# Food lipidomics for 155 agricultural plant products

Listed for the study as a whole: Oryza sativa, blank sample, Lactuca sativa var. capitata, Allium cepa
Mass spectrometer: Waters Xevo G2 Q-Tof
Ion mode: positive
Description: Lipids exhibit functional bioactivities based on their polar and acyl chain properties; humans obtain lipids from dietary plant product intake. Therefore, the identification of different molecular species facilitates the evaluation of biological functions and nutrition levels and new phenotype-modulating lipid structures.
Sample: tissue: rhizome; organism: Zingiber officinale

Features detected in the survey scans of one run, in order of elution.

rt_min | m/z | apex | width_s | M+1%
12.04 | 147.927 | 5.1e2 | 2 | -
12.04 | 111.091 | 7.6e2 | 6 | -
12.04 | 714.501 | 4.7e2 | 2 | -
12.04 | 279.158 | 3.7e2 | 2 | -
12.05 | 139.122 | 5.1e2 | 1 | -
12.06 | 118.084 | 4.0e2 | 1 | -
12.06 | 690.498 | 6.2e2 | 5 | -
12.07 | 167.035 | 5.2e2 | 6 | -
12.07 | 695.463 | 4.0e2 | 2 | -
12.07 | 171.147 | 3.5e2 | 5 | -
12.07 | 427.373 | 5.4e2 | 1 | -
12.07 | 155.120 | 4.0e2 | 2 | -
12.09 | 690.515 | 5.6e2 | 4 | -
12.09 | 151.125 | 4.6e2 | 2 | -
12.09 | 128.108 | 4.4e2 | 4 | -
12.10 | 169.128 | 5.9e2 | 3 | -
12.10 | 183.147 | 4.5e2 | 2 | -
12.11 | 188.959 | 8.5e2 | 8 | -
12.11 | 714.514 | 4.1e2 | 2 | -
12.12 | 450.355 | 3.6e2 | 4 | -
12.12 | 139.126 | 3.4e2 | 4 | -
12.12 | 151.128 | 3.8e2 | 2 | -
12.13 | 690.504 | 5.2e2 | 2 | -
12.13 | 392.288 | 3.4e2 | 2 | -
12.14 | 279.163 | 5.2e2 | 2 | -
12.14 | 129.105 | 4.2e2 | 3 | -
12.14 | 149.934 | 8.4e2 | 2 | -
12.14 | 151.121 | 3.9e2 | 3 | -
12.14 | 301.219 | 3.6e2 | 3 | -
12.15 | 190.958 | 7.7e2 | 6 | -
12.15 | 169.135 | 8.8e2 | 4 | -
12.16 | 183.151 | 4.7e2 | 4 | -
12.16 | 714.502 | 4.6e2 | 3 | -
12.17 | 149.023 | 7.9e2 | 6 | -
12.18 | 128.109 | 5.2e2 | 9 | -
12.18 | 114.093 | 4.2e2 | 1 | -
12.18 | 575.515 | 3.3e2 | 4 | -
12.18 | 167.035 | 5.3e2 | 2 | -
12.19 | 125.108 | 5.3e2 | 3 | -
12.19 | 309.222 | 3.6e2 | 2 | -
12.19 | 169.132 | 7.7e2 | 6 | -
12.20 | 207.160 | 3.8e2 | 4 | -
12.20 | 301.212 | 4.2e2 | 4 | -
12.20 | 391.287 | 1.4e3 | 4 | -
12.20 | 758.558 | 5.8e2 | 1 | -
12.20 | 198.162 | 3.3e2 | 2 | -
12.22 | 169.136 | 1.1e3 | 2 | -
12.22 | 155.118 | 5.2e2 | 1 | -
12.22 | 139.122 | 4.6e2 | 13 | -
12.22 | 114.089 | 3.3e2 | 2 | -
12.23 | 147.935 | 7.2e2 | 2 | -
12.23 | 392.291 | 6.6e2 | 2 | -
12.23 | 114.092 | 4.1e2 | 5 | -
12.23 | 141.095 | 3.6e2 | 2 | -
12.23 | 151.124 | 5.5e2 | 2 | -
12.24 | 188.956 | 1.4e3 | 2 | -
12.24 | 171.150 | 3.9e2 | 3 | -
12.25 | 190.957 | 7.1e2 | 6 | -
12.25 | 167.037 | 4.4e2 | 1 | -
12.26 | 714.506 | 4.2e2 | 5 | -
12.26 | 697.475 | 3.4e2 | 2 | -
12.26 | 149.930 | 9.2e2 | 3 | -
12.26 | 691.496 | 3.9e2 | 2 | -
12.27 | 183.149 | 3.6e2 | 2 | -
12.27 | 392.298 | 3.3e2 | 3 | -
12.27 | 170.133 | 8.4e2 | 4 | -
12.27 | 155.115 | 5.1e2 | 1 | -
12.28 | 147.936 | 8.0e2 | 2 | -
12.28 | 338.346 | 4.0e2 | 3 | -
12.29 | 690.497 | 5.0e2 | 1 | -
12.29 | 129.104 | 6.4e2 | 2 | -
12.30 | 714.521 | 3.7e2 | 2 | -
12.30 | 970.928 | 6.0e2 | 4 | -
12.30 | 1263.175 | 3.9e2 | 2 | -
12.31 | 391.283 | 1.4e3 | 11 | 25
12.31 | 971.949 | 5.2e2 | 3 | 41
12.32 | 111.096 | 6.6e2 | 2 | -
12.32 | 1264.186 | 5.2e2 | 4 | -
12.32 | 301.216 | 4.3e2 | 5 | -
12.32 | 1244.057 | 3.6e2 | 3 | -
12.33 | 149.023 | 7.7e2 | 6 | -
12.33 | 171.148 | 5.7e2 | 4 | -
12.33 | 714.504 | 3.9e2 | 5 | -
12.33 | 128.106 | 6.4e2 | 5 | -
12.33 | 151.125 | 4.1e2 | 5 | -
12.34 | 758.563 | 5.0e2 | 2 | -
12.34 | 167.036 | 3.4e2 | 2 | -
12.34 | 155.118 | 3.3e2 | 3 | -
12.35 | 427.373 | 5.9e2 | 2 | -
12.35 | 970.904 | 3.9e2 | 2 | -
12.36 | 129.104 | 3.7e2 | 6 | -
12.36 | 759.553 | 3.4e2 | 1 | -
12.36 | 156.139 | 3.4e2 | 2 | -
12.36 | 149.933 | 7.7e2 | 9 | -
12.36 | 190.958 | 7.1e2 | 5 | -
12.38 | 1263.181 | 6.3e2 | 5 | -
12.39 | 1264.200 | 5.7e2 | 2 | -
12.39 | 392.281 | 3.9e2 | 5 | -
12.40 | 199.167 | 3.6e2 | 2 | -
12.41 | 129.100 | 4.5e2 | 2 | -
12.42 | 128.109 | 3.8e2 | 4 | -
12.42 | 125.108 | 4.5e2 | 2 | -
12.42 | 151.121 | 4.4e2 | 3 | -
12.42 | 114.090 | 4.0e2 | 2 | -
12.42 | 207.160 | 3.5e2 | 2 | -
12.44 | 149.928 | 5.4e2 | 2 | -
12.45 | 170.129 | 1.2e3 | 19 | -
12.45 | 183.146 | 5.4e2 | 2 | -
12.45 | 427.378 | 4.2e2 | 5 | 21
12.45 | 171.154 | 3.7e2 | 2 | -
12.46 | 149.025 | 5.7e2 | 6 | -
12.47 | 155.114 | 6.2e2 | 1 | -
12.48 | 714.497 | 4.3e2 | 3 | -
12.48 | 782.554 | 4.1e2 | 2 | -
12.48 | 139.124 | 3.9e2 | 8 | -
12.48 | 149.022 | 8.3e2 | 2 | -
12.48 | 695.456 | 3.4e2 | 3 | -
12.49 | 183.153 | 7.6e2 | 2 | -
12.49 | 371.308 | 4.3e2 | 1 | -
12.50 | 111.093 | 6.5e2 | 7 | -
12.50 | 714.511 | 4.1e2 | 3 | -
12.51 | 151.125 | 4.3e2 | 6 | -
12.51 | 450.359 | 3.5e2 | 3 | -
12.51 | 391.277 | 1.4e3 | 4 | -
12.51 | 171.146 | 5.2e2 | 3 | -
12.52 | 301.214 | 6.2e2 | 3 | -
12.52 | 149.932 | 9.9e2 | 5 | -
12.52 | 155.118 | 5.0e2 | 3 | -
12.53 | 188.964 | 7.6e2 | 2 | -
12.53 | 183.149 | 4.4e2 | 2 | -
12.54 | 171.150 | 4.5e2 | 6 | -
12.54 | 167.036 | 5.2e2 | 2 | -
12.55 | 149.023 | 7.3e2 | 4 | -
12.55 | 279.158 | 6.1e2 | 2 | -
12.56 | 129.104 | 4.9e2 | 7 | -
12.56 | 111.088 | 4.8e2 | 2 | -
12.56 | 690.496 | 6.7e2 | 4 | -
12.56 | 190.957 | 5.9e2 | 5 | -
12.56 | 427.381 | 4.1e2 | 2 | -
12.59 | 169.135 | 8.4e2 | 5 | -
12.60 | 391.283 | 1.4e3 | 5 | -
12.60 | 714.503 | 7.5e2 | 2 | -
12.61 | 128.108 | 7.0e2 | 3 | -
12.61 | 171.144 | 4.1e2 | 3 | -
12.61 | 248.166 | 3.3e2 | 2 | -
12.62 | 170.133 | 8.9e2 | 2 | -
12.62 | 183.152 | 6.0e2 | 2 | -
12.63 | 149.025 | 6.3e2 | 7 | -
12.63 | 171.138 | 3.3e2 | 2 | -
12.63 | 575.515 | 3.2e2 | 2 | -
12.64 | 142.126 | 5.5e2 | 2 | -
12.65 | 129.100 | 4.5e2 | 3 | -
12.65 | 111.092 | 6.1e2 | 5 | -
12.65 | 183.147 | 4.2e2 | 2 | -
12.66 | 691.509 | 7.0e2 | 2 | -
12.66 | 139.122 | 3.8e2 | 3 | -
12.66 | 716.513 | 4.2e2 | 1 | -
12.66 | 392.293 | 3.7e2 | 2 | -
12.68 | 391.285 | 7.2e2 | 6 | -
12.69 | 207.166 | 4.0e2 | 2 | -
12.69 | 114.092 | 4.3e2 | 4 | -
12.70 | 147.937 | 7.5e2 | 1 | -
12.70 | 129.103 | 6.5e2 | 1 | -
12.71 | 170.128 | 9.1e2 | 9 | -
12.71 | 125.108 | 5.1e2 | 5 | -
12.71 | 111.097 | 3.4e2 | 3 | -
12.71 | 301.217 | 3.2e2 | 2 | -
12.72 | 114.093 | 5.0e2 | 2 | -
12.72 | 169.135 | 7.5e2 | 7 | -
12.72 | 391.278 | 7.3e2 | 1 | -
12.72 | 147.932 | 9.8e2 | 9 | -
12.73 | 118.087 | 4.0e2 | 1 | -
12.73 | 575.502 | 4.0e2 | 2 | -
12.74 | 203.111 | 6.9e2 | 1 | -
12.74 | 715.498 | 6.0e2 | 2 | -
12.75 | 142.121 | 4.3e2 | 1 | -
12.75 | 234.056 | 5.4e2 | 2 | -
12.76 | 155.118 | 6.6e2 | 1 | -
12.76 | 149.932 | 1.1e3 | 14 | -
12.76 | 170.133 | 8.1e2 | 4 | -
12.78 | 183.149 | 4.1e2 | 3 | -
12.78 | 190.956 | 7.6e2 | 9 | -
12.78 | 147.926 | 3.5e2 | 3 | -
12.78 | 715.514 | 5.0e2 | 2 | -
12.79 | 155.124 | 5.3e2 | 1 | -
12.79 | 169.139 | 6.6e2 | 2 | -
12.80 | 716.510 | 5.7e2 | 5 | -
12.80 | 129.104 | 6.8e2 | 4 | -
12.81 | 690.506 | 1.1e3 | 8 | 48
12.81 | 151.122 | 3.5e2 | 3 | -
12.82 | 169.132 | 5.8e2 | 4 | -
12.82 | 391.288 | 4.9e2 | 2 | -
12.82 | 691.514 | 5.9e2 | 5 | -
12.82 | 149.024 | 4.1e2 | 2 | -
12.83 | 171.153 | 3.3e2 | 2 | -
12.83 | 128.109 | 5.3e2 | 3 | -
12.83 | 758.559 | 4.9e2 | 2 | -
12.84 | 391.282 | 3.3e2 | 2 | -
12.84 | 690.488 | 1.0e3 | 2 | -
12.85 | 170.131 | 7.1e2 | 4 | -
12.85 | 207.166 | 3.6e2 | 2 | -
12.85 | 111.095 | 3.3e2 | 3 | -
12.86 | 147.934 | 9.9e2 | 3 | -
12.86 | 158.153 | 3.4e2 | 2 | -
12.87 | 170.126 | 4.5e2 | 2 | -
12.87 | 171.150 | 3.6e2 | 2 | -
12.88 | 129.103 | 3.5e2 | 4 | -
12.88 | 190.959 | 7.3e2 | 4 | -
12.89 | 169.136 | 4.5e2 | 4 | -
12.90 | 714.503 | 5.2e2 | 3 | 55
12.91 | 690.508 | 5.6e2 | 1 | -
12.91 | 391.291 | 3.8e2 | 2 | -
12.92 | 147.930 | 7.7e2 | 5 | -
12.94 | 170.129 | 1.1e3 | 2 | -
12.95 | 200.054 | 5.6e2 | 2 | -
12.95 | 128.108 | 3.6e2 | 3 | -
12.96 | 118.083 | 5.0e2 | 2 | -
12.96 | 714.515 | 3.4e2 | 2 | -
12.96 | 188.959 | 7.5e2 | 20 | -
12.96 | 149.026 | 3.7e2 | 3 | -
12.98 | 149.931 | 9.1e2 | 4 | -
12.98 | 207.154 | 3.8e2 | 2 | -
12.99 | 147.933 | 1.2e3 | 3 | -
12.99 | 690.508 | 6.3e2 | 3 | -
12.99 | 171.154 | 4.5e2 | 3 | -
13.02 | 128.103 | 6.5e2 | 2 | -
13.03 | 200.061 | 3.4e2 | 1 | -
13.03 | 147.930 | 8.8e2 | 3 | -
13.05 | 149.934 | 6.3e2 | 2 | -
13.08 | 171.151 | 5.6e2 | 5 | -
13.09 | 714.502 | 3.3e2 | 1 | -
13.11 | 190.957 | 9.7e2 | 2 | -
13.13 | 190.960 | 4.8e2 | 6 | -
13.13 | 170.133 | 4.6e2 | 4 | -
13.13 | 186.041 | 3.2e2 | 2 | -
13.15 | 171.150 | 4.6e2 | 4 | -
13.15 | 197.004 | 4.4e2 | 6 | -
13.15 | 207.157 | 3.3e2 | 2 | -
13.19 | 156.141 | 3.3e2 | 2 | -
13.19 | 188.950 | 7.9e2 | 3 | -
13.20 | 170.126 | 5.0e2 | 3 | -
13.20 | 146.983 | 4.7e2 | 2 | -
13.20 | 207.157 | 3.5e2 | 2 | -
13.21 | 690.498 | 4.0e2 | 3 | -
13.22 | 111.093 | 3.7e2 | 2 | -
13.22 | 128.109 | 4.4e2 | 1 | -
13.23 | 190.964 | 3.5e2 | 2 | -
13.25 | 190.959 | 7.0e2 | 3 | -
13.25 | 149.931 | 9.2e2 | 7 | -
13.28 | 171.148 | 6.8e2 | 7 | -
13.28 | 146.979 | 5.1e2 | 3 | -
13.28 | 188.958 | 6.9e2 | 9 | -
13.28 | 170.130 | 5.0e2 | 4 | -
13.31 | 188.955 | 6.0e2 | 4 | -
13.32 | 197.000 | 4.1e2 | 1 | -
13.33 | 149.926 | 1.4e3 | 1 | -
13.33 | 103.953 | 4.1e2 | 3 | -
13.41 | 190.960 | 5.4e2 | 4 | -
13.41 | 149.930 | 8.1e2 | 9 | -
13.42 | 146.980 | 9.4e2 | 8 | -
13.42 | 170.132 | 4.3e2 | 4 | -
13.43 | 171.147 | 5.9e2 | 2 | -
13.44 | 144.982 | 1.5e3 | 14 | -
13.47 | 103.957 | 3.7e2 | 3 | -
13.48 | 188.957 | 6.2e2 | 7 | -
13.50 | 188.955 | 5.9e2 | 4 | -
13.52 | 171.149 | 7.6e2 | 1 | -
13.53 | 128.108 | 4.5e2 | 2 | -
13.56 | 190.959 | 7.4e2 | 8 | -
13.56 | 182.980 | 3.3e2 | 1 | -
13.57 | 147.931 | 8.5e2 | 14 | -
13.58 | 188.956 | 6.1e2 | 6 | -
13.58 | 149.926 | 5.2e2 | 2 | -
13.60 | 188.960 | 5.9e2 | 2 | -
13.61 | 146.980 | 7.5e2 | 7 | -
13.63 | 149.930 | 7.5e2 | 2 | -
13.64 | 111.089 | 4.1e2 | 2 | -
13.65 | 128.108 | 5.0e2 | 1 | -
13.67 | 171.150 | 5.8e2 | 4 | -
13.69 | 144.982 | 1.4e3 | 15 | -
13.69 | 188.961 | 4.2e2 | 1 | -
13.70 | 170.129 | 6.4e2 | 11 | -
13.74 | 190.958 | 5.3e2 | 8 | -
13.76 | 149.931 | 8.1e2 | 7 | -
13.77 | 190.954 | 4.2e2 | 2 | -
13.77 | 171.150 | 6.0e2 | 8 | -
13.77 | 188.961 | 5.5e2 | 4 | -
13.80 | 171.145 | 6.8e2 | 2 | -
13.83 | 190.958 | 7.3e2 | 3 | -
13.83 | 146.976 | 4.4e2 | 2 | -
13.85 | 188.961 | 5.3e2 | 3 | -
13.86 | 105.954 | 3.2e2 | 2 | -
13.88 | 217.109 | 3.2e2 | 2 | -
13.88 | 190.956 | 7.5e2 | 2 | -
13.88 | 241.200 | 3.4e2 | 1 | -
13.90 | 103.957 | 5.7e2 | 1 | -
13.90 | 141.091 | 4.7e2 | 2 | -
13.91 | 190.960 | 5.3e2 | 2 | -
13.91 | 147.932 | 7.8e2 | 8 | -
13.94 | 190.957 | 7.9e2 | 3 | -
13.94 | 188.959 | 6.4e2 | 8 | -
13.95 | 171.145 | 3.6e2 | 3 | -
13.97 | 170.122 | 3.4e2 | 2 | -
13.98 | 188.957 | 7.9e2 | 2 | -
13.98 | 146.980 | 7.4e2 | 3 | -
13.98 | 171.151 | 7.0e2 | 6 | -
13.98 | 188.952 | 4.1e2 | 3 | -
13.99 | 149.931 | 9.8e2 | 6 | -
14.00 | 170.128 | 4.5e2 | 3 | -
14.01 | 144.980 | 8.9e2 | 3 | -
14.01 | 188.961 | 3.8e2 | 2 | -
14.03 | 197.000 | 6.4e2 | 3 | -
14.04 | 144.985 | 1.3e3 | 2 | -
14.04 | 188.958 | 6.8e2 | 3 | -
14.05 | 146.981 | 4.7e2 | 4 | -
14.05 | 169.133 | 3.3e2 | 2 | -
14.07 | 170.131 | 5.1e2 | 8 | -
14.09 | 171.150 | 8.1e2 | 3 | -
14.11 | 125.109 | 4.9e2 | 2 | -
14.12 | 144.983 | 1.1e3 | 5 | -
14.13 | 147.932 | 8.3e2 | 5 | -
14.13 | 171.149 | 5.1e2 | 2 | -
14.16 | 129.104 | 4.4e2 | 2 | -
14.17 | 144.982 | 9.9e2 | 8 | -
14.19 | 149.931 | 1.0e3 | 5 | -
14.19 | 190.957 | 6.9e2 | 11 | -
14.19 | 171.151 | 6.1e2 | 3 | -
14.21 | 171.146 | 5.6e2 | 1 | -
14.24 | 188.959 | 5.3e2 | 5 | -
14.24 | 170.131 | 5.1e2 | 5 | -
14.25 | 147.932 | 7.2e2 | 10 | -
14.26 | 171.148 | 4.6e2 | 3 | -
14.26 | 171.134 | 4.2e2 | 2 | -
14.27 | 207.166 | 3.3e2 | 1 | -
14.28 | 149.937 | 3.6e2 | 4 | -
14.29 | 149.927 | 6.7e2 | 3 | -
14.30 | 144.986 | 6.1e2 | 2 | -
14.31 | 190.962 | 5.9e2 | 3 | -
14.31 | 144.979 | 5.9e2 | 1 | -
14.32 | 171.152 | 6.2e2 | 2 | -
14.32 | 197.002 | 4.0e2 | 2 | -
14.34 | 144.979 | 9.5e2 | 2 | -
14.37 | 146.982 | 4.6e2 | 8 | -
14.39 | 188.960 | 6.1e2 | 5 | -
14.41 | 170.131 | 4.8e2 | 4 | -
14.43 | 146.972 | 3.7e2 | 1 | -
14.43 | 182.988 | 3.9e2 | 2 | -
